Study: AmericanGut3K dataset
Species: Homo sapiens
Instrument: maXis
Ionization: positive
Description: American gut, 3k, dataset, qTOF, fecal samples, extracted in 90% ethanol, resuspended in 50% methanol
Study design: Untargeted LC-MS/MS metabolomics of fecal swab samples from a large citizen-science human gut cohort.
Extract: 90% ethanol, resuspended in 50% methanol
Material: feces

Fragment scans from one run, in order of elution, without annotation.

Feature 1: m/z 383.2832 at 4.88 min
strong (>30%): 171.1384
medium (5-30%): 172.1413 365.2521
weak (<5%): 366.2612

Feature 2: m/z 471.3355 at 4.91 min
strong (>30%): 171.1380
medium (5-30%): 172.1414 453.3059 454.3101
weak (<5%): 89.0595 133.0850 471.3348

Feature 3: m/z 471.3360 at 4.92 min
strong (>30%): 171.1378
medium (5-30%): 172.1413 453.3048 454.3092
weak (<5%): 89.0603 133.0860 471.3377

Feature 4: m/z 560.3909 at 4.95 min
strong (>30%): 171.1380 558.3849
medium (5-30%): 133.0855 172.1413 541.3585 542.3616
weak (<5%): 89.0598 177.1121 303.2160 560.3906

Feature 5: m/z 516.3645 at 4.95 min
strong (>30%): 171.1381
medium (5-30%): 172.1418 497.3325 514.3593
weak (<5%): 89.0596 133.0860 177.1122 498.3354

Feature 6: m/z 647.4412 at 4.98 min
strong (>30%): 171.1379 647.4418
medium (5-30%): 89.0597 133.0855 172.1415 629.4106 630.4127
weak (<5%): 177.1118

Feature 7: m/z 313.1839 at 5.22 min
strong (>30%): 313.1870
medium (5-30%): 83.0938 85.0660 85.0999 91.0535 92.0570 99.0801 107.0505 109.1007 126.0161 129.0682 130.0890 142.0093 147.1148 149.1406 159.0051 163.1513 175.1494 176.9959 185.1192 227.2039 253.1193

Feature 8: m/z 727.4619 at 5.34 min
strong (>30%): 415.2811
medium (5-30%): 323.2597 357.2780 358.2832 416.2847 433.2947 725.3214
weak (<5%): 89.0613 177.1106 261.1877 410.3233 417.2899 605.2952 665.3003 723.3182 724.3219

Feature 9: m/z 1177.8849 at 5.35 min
strong (>30%): 357.2789 785.5933
medium (5-30%): 339.2698 358.2831 375.2899 786.5964 787.6041
weak (<5%): 195.1382 359.2851 376.2915 767.5771

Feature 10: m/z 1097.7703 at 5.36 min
strong (>30%): 357.2795
medium (5-30%): 339.2682 358.2827 375.2877 785.5941 786.5964
weak (<5%): 195.1374 215.1794 221.1539 321.2590 359.2831 787.5964

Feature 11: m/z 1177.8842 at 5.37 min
strong (>30%): 357.2784 785.5926
medium (5-30%): 358.2823 375.2897 786.5966 787.5968
weak (<5%): 195.1385 339.2674 359.2851 373.2725 376.2924 767.5796 783.5753

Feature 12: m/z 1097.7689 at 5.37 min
strong (>30%): 357.2793 785.5912
medium (5-30%): 339.2686 358.2826 375.2901 786.5984 787.6015
weak (<5%): 195.1397 215.1794 243.2118 247.1676 340.2730 359.2866 376.2938 767.5895

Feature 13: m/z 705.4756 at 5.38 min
strong (>30%): 357.2781
medium (5-30%): 337.2532 339.2715 355.2618 356.2656 358.2827 373.2738 375.2867
weak (<5%): 135.1165 161.1332 201.1636 215.1802 243.2125 247.1678 261.1852 321.2589 338.2585 340.2699 359.2870 374.2759 376.2939

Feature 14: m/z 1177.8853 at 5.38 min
strong (>30%): 357.2791 785.5927
medium (5-30%): 339.2686 358.2812 375.2906 376.2903 783.5764 786.5952 787.5991
weak (<5%): 221.1533 340.2735 359.2813 373.2780 767.5805 784.5790

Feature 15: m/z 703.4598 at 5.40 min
strong (>30%): 355.2635 357.2786 373.2731
medium (5-30%): 147.1175 337.2513 338.2513 356.2661 358.2822 374.2775 375.2857
weak (<5%): 135.1180 161.1302 171.1362 195.1386 201.1646 207.1387 215.1803 221.1527 225.1626 243.2115 247.1688 339.2629

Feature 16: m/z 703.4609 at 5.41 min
strong (>30%): 355.2628 357.2791 358.2830 373.2724
medium (5-30%): 171.1378 225.1653 285.1844 337.2527 338.2567 345.2063 356.2661 374.2774 375.2947
weak (<5%): 135.1156 145.1015 155.0896 161.1324 215.1793 221.1516 247.1684 339.2642 701.4530

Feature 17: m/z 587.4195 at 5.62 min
strong (>30%): 199.1696
medium (5-30%): 200.1732 569.3904 587.4199
weak (<5%): 89.0596 133.0862 570.3925

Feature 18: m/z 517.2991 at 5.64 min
strong (>30%): 517.2993
medium (5-30%): 184.0741 199.1702
weak (<5%): 81.0721 89.0584 104.1050 133.0890 135.1167 199.0423 200.1775 201.1740 275.1107 277.2177 287.1485 319.1389 335.2184 363.1622 439.2740 440.3248 459.2950 460.1498 460.2843

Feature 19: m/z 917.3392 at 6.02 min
strong (>30%): 577.1359 578.1364
medium (5-30%): 89.0607 149.0233 193.0503 579.1365
weak (<5%): 131.0835 150.0279 157.1021 171.1147 177.1094 193.1043 194.0497 305.2254 377.2377 378.2552 385.0939 423.2867 437.2801 913.4833 914.4584 915.5630

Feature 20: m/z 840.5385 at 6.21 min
strong (>30%): 840.5386
weak (<5%): 133.0861 227.2010 228.2054 229.2088 639.3574 836.5873 837.5027 837.5905 838.0073

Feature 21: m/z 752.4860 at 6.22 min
strong (>30%): 752.4863
weak (<5%): 89.0598 133.0861 227.2005 228.2037 551.3054

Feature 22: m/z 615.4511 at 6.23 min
strong (>30%): 227.2009
medium (5-30%): 133.0859 228.2042 597.4214 615.4509
weak (<5%): 89.0602 177.1129 598.4246

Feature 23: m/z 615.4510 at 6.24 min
strong (>30%): 227.2010
medium (5-30%): 133.0862 228.2042 597.4218 598.4241 615.4520
weak (<5%): 89.0599 177.1124

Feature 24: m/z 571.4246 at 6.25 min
strong (>30%): 227.2009
medium (5-30%): 133.0860 228.2042 553.3950 554.3989 571.4243
weak (<5%): 89.0601 177.1129

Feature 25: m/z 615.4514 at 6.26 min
strong (>30%): 227.2009
medium (5-30%): 133.0860 228.2040 597.4213 598.4244 615.4510
weak (<5%): 89.0598 177.1120

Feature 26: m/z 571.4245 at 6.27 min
strong (>30%): 227.2007
medium (5-30%): 228.2041 553.3947 554.3985 571.4241
weak (<5%): 89.0598 133.0859 177.1120

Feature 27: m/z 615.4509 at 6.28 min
strong (>30%): 227.2008
medium (5-30%): 228.2045 597.4219 598.4254 615.4515
weak (<5%): 89.0603 133.0862 177.1119

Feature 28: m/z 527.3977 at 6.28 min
strong (>30%): 227.2007
medium (5-30%): 228.2039 509.3685 527.3962
weak (<5%): 89.0598 133.0859 510.3718

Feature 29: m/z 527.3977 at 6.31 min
strong (>30%): 227.2008
medium (5-30%): 228.2040 509.3689 510.3724 527.3982
weak (<5%): 89.0599 133.0857

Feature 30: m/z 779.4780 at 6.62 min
strong (>30%): 779.4794
medium (5-30%): 227.1995 228.2042 325.2730 775.4819 776.4784 776.5248 777.4358 777.4898
weak (<5%): 87.0419 89.0576 166.0863 177.1095 243.1515 291.2341 543.3286 585.3306 645.3365 723.3810 724.4052 776.9421 777.9496

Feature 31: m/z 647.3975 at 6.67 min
strong (>30%): 647.3991
medium (5-30%): 227.2003 645.4233
weak (<5%): 93.0735 102.0676 105.0688 133.0888 163.1449 171.1181 175.1473 189.1650 228.2024 255.2302 285.2568 325.2746 345.2817 465.3255 585.3596 591.3218 601.3940 644.4072 644.4412

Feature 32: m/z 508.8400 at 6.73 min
strong (>30%): 255.2324
medium (5-30%): 89.0610 133.0855 177.1093 227.2022 256.2354 507.2866 508.8351
weak (<5%): 131.0678 144.0796 155.0965 166.0878 178.1167 210.1207 211.2086 253.2161 254.1468 293.1948 395.2271 447.2757 500.3216 506.3195

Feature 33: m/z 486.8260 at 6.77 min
strong (>30%): 255.2322
medium (5-30%): 89.0599 133.0854 211.2045 256.2347 485.2767
weak (<5%): 95.0846 177.1126 188.1041 210.1171 377.2195 478.3133 478.8153 486.8312

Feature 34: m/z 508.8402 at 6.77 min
strong (>30%): 227.2009 255.2317
medium (5-30%): 89.0614 133.0851 177.1107 228.2050 256.2363 507.2903
weak (<5%): 87.0439 166.0923 210.1202 211.2048 221.1300 257.2408 447.2719 500.3298 500.8240

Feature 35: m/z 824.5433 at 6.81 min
strong (>30%): 824.5428
weak (<5%): 255.2320 256.2351 595.3325 820.5886 821.5900

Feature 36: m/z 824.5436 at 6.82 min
strong (>30%): 824.5438
weak (<5%): 255.2323 256.2364 257.2391 595.3293 820.5900 821.5945

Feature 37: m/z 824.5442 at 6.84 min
strong (>30%): 824.5437
weak (<5%): 255.2331 256.2364 257.2340 595.3270 820.5956 821.5929

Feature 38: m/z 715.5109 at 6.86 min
strong (>30%): 255.2322
medium (5-30%): 133.0859 256.2358 713.5062
weak (<5%): 89.0600 177.1119 257.2394 387.3114

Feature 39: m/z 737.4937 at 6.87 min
strong (>30%): 735.4874
medium (5-30%): 737.4950

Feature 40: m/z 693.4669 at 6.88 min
strong (>30%): 691.4611
medium (5-30%): 693.4669

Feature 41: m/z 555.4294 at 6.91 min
strong (>30%): 255.2320
medium (5-30%): 256.2353 537.3998 538.4041 555.4283
weak (<5%): 89.0594 133.0859

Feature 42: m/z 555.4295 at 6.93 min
strong (>30%): 255.2322
medium (5-30%): 256.2352 537.4001 538.4036 555.4290
weak (<5%): 89.0602 133.0860

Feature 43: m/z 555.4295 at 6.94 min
strong (>30%): 255.2320
medium (5-30%): 256.2351 537.3997 538.4036 555.4296
weak (<5%): 89.0600 133.0858

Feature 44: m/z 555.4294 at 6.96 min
strong (>30%): 255.2321
medium (5-30%): 256.2358 537.4006 538.4033 555.4296
weak (<5%): 89.0599 133.0858

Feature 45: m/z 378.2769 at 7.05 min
strong (>30%): 255.2331
medium (5-30%): 85.1043 133.0982 162.1395 227.1951 256.2393 257.2356 361.2946
weak (<5%): 119.0858 151.0928 185.0907 237.1439 243.1673 347.2089 361.2433 375.0183

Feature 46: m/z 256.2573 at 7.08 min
strong (>30%): 80.9453 89.0792 117.0537 214.2496 220.1218 253.9104

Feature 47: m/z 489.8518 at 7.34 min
strong (>30%): 283.2635
medium (5-30%): 89.0604 133.0858 171.1389 284.2654 488.2943
weak (<5%): 85.1012 95.0842 144.0782 177.1137 239.2376 283.2009

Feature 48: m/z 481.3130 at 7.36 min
strong (>30%): 283.2635 481.3080
medium (5-30%): 89.0596 133.0856 177.1129 284.2676
weak (<5%): 87.0443 95.0852 155.0988 221.1397 239.2386 285.2671

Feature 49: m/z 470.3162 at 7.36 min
strong (>30%): 283.2632
medium (5-30%): 89.0598 239.2365 284.2670
weak (<5%): 85.1020 133.0874 177.1102 188.1020 285.2691

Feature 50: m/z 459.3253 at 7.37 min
strong (>30%): 283.2633
medium (5-30%): 89.0592 133.0856 177.1121 284.2677 457.3492
weak (<5%): 85.1008 87.0407 95.0860 109.0993 199.1242 221.1368 239.2353 265.1635 285.2667

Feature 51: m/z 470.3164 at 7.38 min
strong (>30%): 283.2635
medium (5-30%): 89.0597 133.0855 284.2671
weak (<5%): 85.1021 97.1021 109.0987 144.0780 166.0918 177.1123 188.1029 239.2396 240.2370

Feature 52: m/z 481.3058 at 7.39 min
strong (>30%): 283.2632 481.3079
medium (5-30%): 89.0600 133.0856 284.2652
weak (<5%): 95.0873 134.0894 171.1367 175.0976 177.1120 199.1660 239.2378 478.7981 479.3184

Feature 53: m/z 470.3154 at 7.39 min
strong (>30%): 283.2626
medium (5-30%): 239.2346 284.2673
weak (<5%): 85.1015 87.0440 89.0602 133.0835 144.0726 166.0882 177.1162 351.1665 351.2983 377.2158 470.3137

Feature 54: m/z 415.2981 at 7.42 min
strong (>30%): 133.0880 283.2632
medium (5-30%): 89.0607 95.0870 109.1007 177.1138 221.1387 284.2673 309.1898 355.2841
weak (<5%): 83.0884 85.1009 87.0459 90.0652 97.1003 102.0694 123.1183 127.1492 137.1326 155.1017 285.2715 412.7533

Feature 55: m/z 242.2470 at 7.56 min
strong (>30%): 208.4645

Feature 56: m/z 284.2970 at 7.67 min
strong (>30%): 284.2947
weak (<5%): 81.0696 83.0874 88.0778 95.0853 97.1016 99.1186 102.0928 144.1344 155.0691 174.1672 207.1738 234.1385 238.8482 239.0361 241.9911 242.2828 267.2227

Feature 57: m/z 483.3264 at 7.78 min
strong (>30%): 481.3488
weak (<5%): 481.2412

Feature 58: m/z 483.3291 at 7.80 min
strong (>30%): 481.3482
weak (<5%): 303.3067 476.8617 480.5513 481.2648

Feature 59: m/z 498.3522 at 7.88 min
strong (>30%): 311.2949 312.2986
medium (5-30%): 87.0452 89.0592 133.0867 177.1130 498.3523
weak (<5%): 90.0626 102.0704 155.0963 171.1388 173.0847 175.0929 178.1207 221.1397 265.1641 267.2651 283.1714 390.2157 397.2438 495.3175 495.5672

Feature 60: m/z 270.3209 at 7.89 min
strong (>30%): 85.0999 142.1203 158.1531 209.1863 251.1632

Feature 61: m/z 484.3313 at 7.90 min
strong (>30%): 311.2950
medium (5-30%): 95.0862 144.0787 166.0919 171.1400 177.1110 199.1717 227.2044 267.2739 276.1591 312.2960 377.2085 481.3429
weak (<5%): 110.1093 133.0867 188.1050 254.1301 258.0992 301.2753 311.3311 387.2171 481.0969

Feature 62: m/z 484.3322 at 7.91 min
strong (>30%): 311.2947
medium (5-30%): 133.0853 267.2681 312.2989
weak (<5%): 81.0710 85.1068 109.1007 111.1178 112.1252 137.1312 166.0917 254.1403 265.2513 313.2941

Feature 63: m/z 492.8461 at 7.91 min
strong (>30%): 311.2956
medium (5-30%): 89.0592 133.0856 177.1117 297.2764 312.2986
weak (<5%): 97.1036 155.0999 171.1392 221.1371 267.2650
